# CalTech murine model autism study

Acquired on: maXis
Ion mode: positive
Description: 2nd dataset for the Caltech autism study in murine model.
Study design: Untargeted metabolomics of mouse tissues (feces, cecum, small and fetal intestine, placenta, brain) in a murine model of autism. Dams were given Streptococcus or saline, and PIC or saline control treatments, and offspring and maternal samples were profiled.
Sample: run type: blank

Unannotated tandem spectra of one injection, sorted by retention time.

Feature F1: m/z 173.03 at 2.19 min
strong (>30%): 150.01
medium (5-30%): 84.96 120.00 123.03 131.93 139.11 149.95 155.51 173.08
weak (<5%): 86.09 133.92

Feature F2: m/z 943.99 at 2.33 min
strong (>30%): 944.00
medium (5-30%): 83.02 319.94 396.96 413.41 413.87 427.06 532.68 612.57 617.98 643.67 656.13 665.92 760.71 808.67 809.73 809.88 818.85 826.81 850.94 858.07 896.94

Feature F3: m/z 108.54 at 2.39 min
strong (>30%): 98.51
medium (5-30%): 87.01 96.01 97.03 97.52 98.47 99.10 99.95 106.52

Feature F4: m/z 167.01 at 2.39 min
strong (>30%): 84.96 144.00 162.01
medium (5-30%): 85.97 120.08 120.98 125.07 125.99 137.06 141.49 146.22 149.01 156.04 164.99 166.99
weak (<5%): 164.05 164.51

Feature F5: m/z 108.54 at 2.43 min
strong (>30%): 98.51
medium (5-30%): 86.00 87.00 88.01 95.01 96.01 97.50 97.52 105.02 107.03
weak (<5%): 96.03 100.27 106.58

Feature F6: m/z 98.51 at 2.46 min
strong (>30%): 87.00 98.51
medium (5-30%): 96.00

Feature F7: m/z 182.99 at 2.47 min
strong (>30%): 141.96 159.97 177.98
medium (5-30%): 90.98 97.96 97.97 103.94 112.03 113.96 115.98 120.08 125.99 131.98 133.99 143.96 149.99 158.96 160.96 160.98 165.01 166.98 183.15

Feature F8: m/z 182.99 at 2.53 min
strong (>30%): 141.96 159.97
medium (5-30%): 97.97 113.96 115.97 116.27 131.97 132.38 140.00 141.94 142.94 142.96 150.03 151.98 154.99 156.14 159.00 161.97 164.98 177.98 182.95
weak (<5%): 97.51

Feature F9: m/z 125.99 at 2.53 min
strong (>30%): 84.96
medium (5-30%): 102.97 104.53 108.96 110.97 112.71 115.03 123.54 124.05
weak (<5%): 97.03

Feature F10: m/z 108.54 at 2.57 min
strong (>30%): 98.51
medium (5-30%): 87.00 97.51 105.01
weak (<5%): 96.01 96.14

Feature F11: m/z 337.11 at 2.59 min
strong (>30%): 337.11
medium (5-30%): 146.01 189.01 196.03 209.06 253.06 259.38 260.09 275.98 294.41 298.80 310.90 314.39 329.99 334.89 337.07
weak (<5%): 164.92 222.91 267.10 302.08 309.96 313.87

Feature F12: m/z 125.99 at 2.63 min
strong (>30%): 84.96
medium (5-30%): 88.01 101.03 102.97 103.52 104.53 107.02 112.53 114.03 115.03 126.02
weak (<5%): 103.56
